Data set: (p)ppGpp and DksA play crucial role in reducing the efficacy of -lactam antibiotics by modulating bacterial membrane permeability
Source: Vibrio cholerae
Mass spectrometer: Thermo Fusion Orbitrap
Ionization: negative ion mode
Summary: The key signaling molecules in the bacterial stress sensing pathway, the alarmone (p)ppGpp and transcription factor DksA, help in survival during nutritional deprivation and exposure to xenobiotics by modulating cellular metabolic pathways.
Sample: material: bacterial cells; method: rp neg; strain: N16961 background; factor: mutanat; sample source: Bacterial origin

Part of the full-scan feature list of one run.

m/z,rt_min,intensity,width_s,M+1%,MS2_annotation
391.0011,9.00,1.6e5,39,10,
253.1083,9.00,6.8e4,7,-,C13H17O5-
306.9984,9.00,5.7e4,36,-,
418.9962,9.00,4.5e4,46,-,
385.0105,9.00,4.0e4,59,-,
419.0324,9.00,3.9e4,43,-,
284.9969,9.00,3.7e4,59,-,
344.9792,9.03,8.9e4,14,-,
332.9981,9.03,4.1e4,66,-,
251.0926,9.06,1.9e5,7,-,C13H15O5-
256.9856,9.06,1.6e5,7,-,
259.0012,9.06,1.0e5,9,-,
405.0167,9.06,1.0e5,45,-,
280.9828,9.06,6.0e4,11,-,
320.9980,9.06,5.7e4,50,-,
378.9186,9.06,5.7e4,165,-,
278.9873,9.06,5.1e4,20,-,
361.0102,9.06,5.1e4,32,-,
356.9994,9.06,4.7e4,37,-,
403.0011,9.06,4.6e4,53,-,
343.0038,9.06,4.4e4,9,-,
452.9230,9.09,5.3e4,117,-,
316.9480,9.12,1.5e5,151,-,
423.0074,9.12,1.2e5,37,-,
376.9855,9.12,1.0e5,30,-,
437.0230,9.12,7.3e4,39,-,
305.0030,9.12,6.0e4,43,-,
306.9193,9.12,5.9e4,126,-,
265.9508,9.12,5.3e4,172,-,
353.0043,9.12,4.7e4,62,-,
451.0021,9.12,4.2e4,59,-,
300.9919,9.12,4.2e4,43,-,
451.0386,9.12,3.5e4,46,-,
282.9824,9.14,1.3e5,11,-,
440.9979,9.14,1.0e5,43,-,
328.9881,9.14,6.2e4,11,-,
346.9945,9.14,5.2e4,23,-,
465.0178,9.14,3.7e4,53,-,
382.9948,9.14,3.6e4,53,-,
226.9661,9.17,5.3e4,171,-,
337.0092,9.17,4.5e4,34,-,
389.0055,9.17,3.8e4,50,-,
314.9886,9.20,2.5e5,9,-,
102.9566,9.20,1.2e5,265,-,
408.9917,9.20,1.0e5,37,-,
455.0136,9.20,9.2e4,41,-,
360.9944,9.20,6.0e4,9,-,
238.9318,9.20,5.9e4,144,-,
350.9886,9.20,5.0e4,53,-,
240.9906,9.20,3.8e4,52,-,
193.0870,9.23,6.7e5,7,-,C11H13O3-
274.9762,9.23,1.2e5,9,-,
473.0041,9.23,8.7e4,45,-,
469.0291,9.23,6.0e4,45,-,
253.1447,9.26,4.5e5,5,-,
251.0926,9.26,2.3e5,7,-,
207.1027,9.26,2.1e5,7,-,
324.9890,9.26,4.4e4,30,-,
322.9936,9.29,7.7e4,41,-,
370.9949,9.29,5.5e4,55,-,
374.9899,9.29,5.0e4,34,-,
298.9933,9.29,4.6e4,14,-,
318.9824,9.29,3.9e4,52,-,
302.9874,9.29,3.9e4,52,-,
248.9606,9.32,2.2e5,165,-,
487.0198,9.32,8.7e4,43,-,
384.9355,9.32,8.4e4,132,-,
379.0007,9.32,6.5e4,34,-,
338.9886,9.32,5.9e4,36,-,
325.0091,9.32,4.8e4,27,-,
483.0085,9.32,4.4e4,50,-,
501.0355,9.32,4.0e4,46,-,
104.9537,9.32,4.0e4,275,-,
417.0168,9.32,3.7e4,55,-,
520.9104,9.32,3.6e4,94,-,
505.0105,9.35,9.9e4,39,16,
537.0168,9.35,6.8e4,43,-,
490.9949,9.35,6.3e4,48,-,
342.9996,9.35,5.6e4,30,-,
435.0073,9.35,4.9e4,50,-,
394.9762,9.35,4.5e4,12,-,
500.9991,9.35,4.2e4,57,-,
334.9934,9.35,4.2e4,52,-,
415.0011,9.35,3.7e4,48,-,
449.0230,9.35,3.6e4,48,-,
499.0198,9.35,3.6e4,52,-,
533.0051,9.35,3.5e4,62,-,
480.3098,9.38,7.5e4,20,29,
354.9998,9.38,6.4e4,32,-,
458.9887,9.38,6.3e4,37,-,
519.0261,9.38,6.1e4,46,-,
426.9823,9.38,4.0e4,39,-,
388.9856,9.38,3.8e4,52,-,
396.9912,9.41,4.6e4,34,-,
420.2506,9.44,9.9e6,7,24,C22H34N3O5-
374.2451,9.44,1.7e6,5,23,C21H32N3O3-
410.2219,9.44,5.1e5,5,-,
420.9918,9.50,3.7e4,50,-,
375.0059,9.50,3.6e4,36,-,
293.1760,9.53,1.8e6,7,18,
361.1634,9.53,2.0e5,7,-,
309.1707,9.53,1.0e5,5,-,
523.0011,9.53,7.6e4,46,-,
392.9967,9.53,3.9e4,32,-,
146.9658,9.56,3.7e5,36,-,
372.9904,9.56,7.8e4,23,-,
551.0324,9.56,4.5e4,45,-,
467.0135,9.56,4.4e4,53,-,
416.9966,9.56,3.6e4,39,-,
447.1345,9.59,6.0e5,7,-,
394.2964,9.59,3.8e5,5,-,
360.9904,9.59,6.2e4,18,-,
485.0042,9.59,5.2e4,50,-,
517.0105,9.59,4.6e4,46,-,
464.9980,9.59,3.7e4,50,-,
565.0113,9.59,3.5e4,57,-,
180.9731,9.62,1.1e5,353,-,
555.0073,9.62,7.2e4,41,-,
587.0136,9.62,6.7e4,41,-,
605.0042,9.62,6.5e4,34,-,
572.9980,9.62,6.0e4,36,-,
601.0293,9.62,6.0e4,41,-,
340.9842,9.62,5.9e4,37,-,
569.0229,9.62,5.7e4,43,-,
540.9918,9.62,5.1e4,48,-,
452.9980,9.62,4.8e4,50,-,
567.0073,9.62,4.4e4,39,-,
432.9917,9.62,3.9e4,50,-,
470.9887,9.62,3.8e4,37,-,
356.9793,9.62,3.5e4,43,-,
285.1263,9.65,2.1e5,5,-,
619.0198,9.65,7.0e4,36,-,
637.0105,9.65,6.1e4,37,-,
651.0262,9.65,5.4e4,32,-,
633.0356,9.65,4.7e4,34,-,
583.0386,9.65,4.7e4,41,-,
549.0167,9.65,4.4e4,46,-,
437.0030,9.65,4.2e4,34,-,
581.0229,9.65,4.2e4,39,-,
665.0415,9.65,3.7e4,30,-,
482.9887,9.65,3.7e4,41,-,
508.9857,9.65,3.6e4,45,-,
615.0086,9.68,3.8e4,39,-,
194.0823,9.71,1.1e6,5,-,C10H12NO3-
502.9949,9.71,4.4e4,46,-,
291.1604,9.74,1.8e5,7,-,C17H23O4-
669.0169,9.77,4.9e4,36,-,
390.9812,9.77,4.7e4,25,-,
535.0012,9.77,4.1e4,43,-,
622.9949,9.77,3.8e4,34,-,
683.0323,9.77,3.6e4,36,-,
583.0021,9.80,4.1e4,48,-,
617.0043,9.83,4.2e4,37,-,
655.0012,9.83,4.0e4,36,-,
454.9937,9.83,3.8e4,36,-,
631.0200,9.83,3.6e4,39,-,
487.0001,9.83,3.5e4,32,-,
547.0014,9.83,3.5e4,41,-,
599.0136,9.86,4.5e4,41,-,
584.9980,9.86,3.7e4,41,-,
579.0076,9.86,3.7e4,43,-,
249.1531,9.86,3.5e4,11,-,
112.9854,9.89,1.4e6,406,-,C2F3O2-
266.1036,9.92,2.3e5,5,-,
215.1653,9.98,1.8e5,5,-,C12H23O3-
233.1548,10.04,4.1e5,7,17,
485.2828,10.07,1.1e5,16,26,
645.4504,10.07,9.2e4,57,38,PA 32:1; C35H67O8P [M-H]-
295.1375,10.07,7.8e4,16,18,
721.4931,10.07,6.7e4,52,-,
787.4747,10.07,5.9e4,37,41,
283.1375,10.13,1.5e5,11,18,C15H23O3S-
313.2386,10.13,9.8e4,7,-,
293.1796,10.13,8.0e4,9,-,
422.2316,10.19,5.2e4,11,-,
714.5083,10.21,2.6e6,37,45,PE 34:2; C39H74NO8P [M-H]-
719.4870,10.21,9.9e5,61,41,PG 32:1; C38H73O10P [M-H]-
782.4957,10.21,2.3e5,32,41,C40H74NNaO10P-
747.5194,10.21,2.3e5,60,46,PG 34:1; C40H77O10P [M-H]-
241.1810,10.21,1.7e5,7,-,C14H25O3-
850.4833,10.21,7.2e4,32,48,
718.5409,10.21,6.2e4,48,47,PE 34:0; C39H78NO8P [M-H]-
286.1814,10.21,5.3e4,5,-,
632.4300,10.21,3.7e4,18,40,
705.4911,10.24,3.6e4,23,-,
265.1481,10.30,2.2e7,9,13,
333.1354,10.30,4.7e5,9,14,
350.1255,10.30,1.1e5,9,-,
401.1228,10.30,8.1e4,9,-,
307.1586,10.33,7.5e4,9,-,
424.2471,10.39,4.5e5,7,-,
250.1450,10.39,2.2e5,5,-,
309.1531,10.39,1.6e5,18,19,
704.4877,10.39,8.9e4,27,-,
297.1531,10.42,1.4e7,11,17,C16H25O3S-
365.1404,10.42,3.9e5,11,17,C17H26NaO5S-
382.1307,10.42,4.0e4,11,-,
276.1606,10.45,4.2e5,5,-,C16H22NO3-
433.1279,10.45,7.4e4,12,19,
243.1967,10.48,1.3e5,5,-,
